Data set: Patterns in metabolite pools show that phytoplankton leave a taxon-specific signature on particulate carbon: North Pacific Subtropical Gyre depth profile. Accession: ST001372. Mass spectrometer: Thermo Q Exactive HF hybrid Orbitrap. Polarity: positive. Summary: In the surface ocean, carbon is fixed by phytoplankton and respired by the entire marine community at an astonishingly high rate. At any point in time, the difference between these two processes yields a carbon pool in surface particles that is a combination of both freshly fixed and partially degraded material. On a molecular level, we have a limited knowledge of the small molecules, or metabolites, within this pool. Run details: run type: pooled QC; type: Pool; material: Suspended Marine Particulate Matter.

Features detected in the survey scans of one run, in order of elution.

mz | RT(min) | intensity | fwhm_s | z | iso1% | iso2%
195.123 | 7.52 | 1.4e5 | 4 | - | - | -
127.050 | 7.52 | 5.4e4 | 4 | - | - | -
126.055 | 7.52 | 4.4e4 | 1 | - | - | -
156.991 | 7.55 | 1.6e5 | 4 | - | - | -
195.123 | 7.55 | 1.3e5 | 2 | - | - | -
216.094 | 7.56 | 5.4e4 | 46 | - | - | -
188.564 | 7.57 | 1.3e5 | 2 | - | - | -
484.270 | 7.58 | 6.6e4 | 3 | - | - | -
246.243 | 7.58 | 3.5e4 | 21 | - | - | -
191.107 | 7.59 | 5.2e4 | 3 | - | - | -
195.123 | 7.60 | 1.8e5 | 6 | - | - | -
551.271 | 7.60 | 1.1e5 | 3 | 1 | 26 | -
209.117 | 7.60 | 6.8e4 | 3 | - | - | -
213.018 | 7.60 | 4.4e4 | 3 | - | - | -
568.297 | 7.60 | 4.7e5 | 3 | 1 | 27 | 5
573.253 | 7.60 | 2.0e5 | 3 | 1 | 26 | -
596.329 | 7.60 | 4.0e4 | 3 | - | - | -
156.991 | 7.62 | 1.6e5 | 2 | - | - | -
141.047 | 7.63 | 1.5e5 | 2 | - | - | -
111.044 | 7.63 | 3.4e4 | 4 | - | - | -
188.564 | 7.63 | 1.4e5 | 4 | - | - | -
131.035 | 7.66 | 6.7e4 | 6 | - | - | -
111.021 | 7.66 | 3.7e5 | 27 | - | - | -
198.185 | 7.67 | 4.5e5 | 3 | 1 | 11 | -
195.123 | 7.67 | 1.6e5 | 5 | - | - | -
145.035 | 7.69 | 2.6e5 | 447 | - | - | -
417.227 | 7.69 | 2.2e5 | 3 | 1 | 28 | -
353.211 | 7.69 | 6.3e4 | 2 | - | - | -
371.222 | 7.69 | 4.9e4 | 3 | - | - | -
399.217 | 7.69 | 4.1e4 | 3 | - | - | -
188.564 | 7.72 | 1.9e5 | 5 | - | - | -
131.035 | 7.72 | 5.9e4 | 4 | - | - | -
209.077 | 7.73 | 1.4e5 | 8 | 2 | 13 | -
141.014 | 7.73 | 4.3e4 | 295 | - | - | -
316.227 | 7.74 | 5.8e4 | 3 | 1 | 20 | -
274.090 | 7.75 | 3.0e5 | 2 | 2 | 21 | -
319.054 | 7.75 | 2.0e5 | 5 | 1 | 12 | -
294.000 | 7.75 | 1.3e5 | 4 | - | - | -
195.550 | 7.75 | 1.1e5 | 4 | - | - | -
370.067 | 7.75 | 6.1e4 | 4 | - | - | -
209.573 | 7.75 | 4.4e4 | 7 | - | - | -
278.027 | 7.75 | 2.0e5 | 4 | 1 | 10 | -
180.073 | 7.75 | 1.3e5 | 5 | 2 | 14 | -
189.060 | 7.75 | 9.7e4 | 5 | 2 | 15 | -
339.069 | 7.75 | 8.2e4 | 6 | - | - | -
382.244 | 7.75 | 7.6e4 | 12 | - | - | -
450.249 | 7.75 | 6.5e4 | 2 | - | - | -
216.096 | 7.75 | 6.5e4 | 47 | - | - | -
282.076 | 7.75 | 5.9e4 | 2 | - | - | -
195.050 | 7.75 | 5.2e4 | 5 | - | - | -
433.223 | 7.75 | 4.9e4 | 2 | - | - | -
190.058 | 7.75 | 4.4e4 | 6 | - | - | -
175.535 | 7.75 | 4.3e4 | 5 | - | - | -
167.549 | 7.76 | 1.1e5 | 6 | - | - | -
197.046 | 7.76 | 4.3e4 | 4 | - | - | -
289.144 | 7.77 | 6.1e4 | 3 | - | - | -
195.123 | 7.78 | 1.9e5 | 5 | - | - | -
251.201 | 7.79 | 3.7e4 | 5 | - | - | -
276.015 | 7.79 | 3.7e4 | 11 | - | - | -
131.035 | 7.79 | 6.8e4 | 3 | - | - | -
156.991 | 7.80 | 1.6e5 | 2 | - | - | -
589.303 | 7.80 | 3.6e4 | 3 | - | - | -
136.062 | 7.81 | 4.5e5 | 5 | 1 | 5 | -
141.047 | 7.81 | 1.4e5 | 2 | - | - | -
127.050 | 7.81 | 5.8e4 | 4 | - | - | -
309.131 | 7.82 | 1.9e5 | 3 | 1 | 15 | -
304.176 | 7.82 | 1.3e5 | 3 | 1 | 12 | -
332.207 | 7.82 | 7.0e4 | 3 | - | - | -
269.211 | 7.82 | 4.8e4 | 5 | - | - | -
111.021 | 7.83 | 3.4e5 | 6 | - | - | -
183.140 | 7.84 | 3.5e4 | 2 | - | - | -
195.123 | 7.85 | 1.9e5 | 9 | 1 | 10 | -
131.035 | 7.85 | 6.7e4 | 5 | - | - | -
225.055 | 7.86 | 3.9e4 | 3 | - | - | -
190.980 | 7.88 | 3.8e4 | 302 | - | - | -
265.104 | 7.91 | 4.0e4 | 21 | - | - | -
433.222 | 7.91 | 3.9e4 | 3 | - | - | -
156.991 | 7.91 | 1.5e5 | 8 | - | - | -
322.243 | 7.91 | 3.5e4 | 3 | - | - | -
255.159 | 7.92 | 2.3e5 | 3 | 1 | 13 | -
300.217 | 7.92 | 6.9e4 | 3 | - | - | -
272.186 | 7.92 | 4.4e4 | 3 | - | - | -
375.291 | 7.92 | 3.5e4 | 4 | - | - | -
131.035 | 7.94 | 7.3e4 | 6 | - | - | -
475.288 | 7.94 | 3.7e4 | 5 | - | - | -
289.249 | 7.94 | 2.1e5 | 2 | 1 | 13 | -
348.202 | 7.94 | 8.0e4 | 3 | - | - | -
353.157 | 7.94 | 6.1e4 | 3 | - | - | -
317.211 | 7.95 | 1.2e5 | 4 | 1 | 22 | -
266.173 | 7.95 | 1.1e5 | 2 | - | - | -
250.199 | 7.95 | 4.7e4 | 3 | - | - | -
335.222 | 7.95 | 4.3e4 | 4 | - | - | -
470.333 | 7.95 | 1.1e5 | 7 | 1 | 22 | -
370.259 | 7.95 | 7.7e4 | 4 | 1 | 22 | -
299.201 | 7.95 | 5.2e4 | 4 | - | - | -
95.050 | 7.96 | 3.7e5 | 24 | - | - | -
188.564 | 7.96 | 1.5e5 | 5 | - | - | -
127.039 | 7.96 | 9.9e4 | 3 | - | - | -
358.175 | 7.96 | 8.5e4 | 3 | - | - | -
183.140 | 7.96 | 4.0e4 | 5 | - | - | -
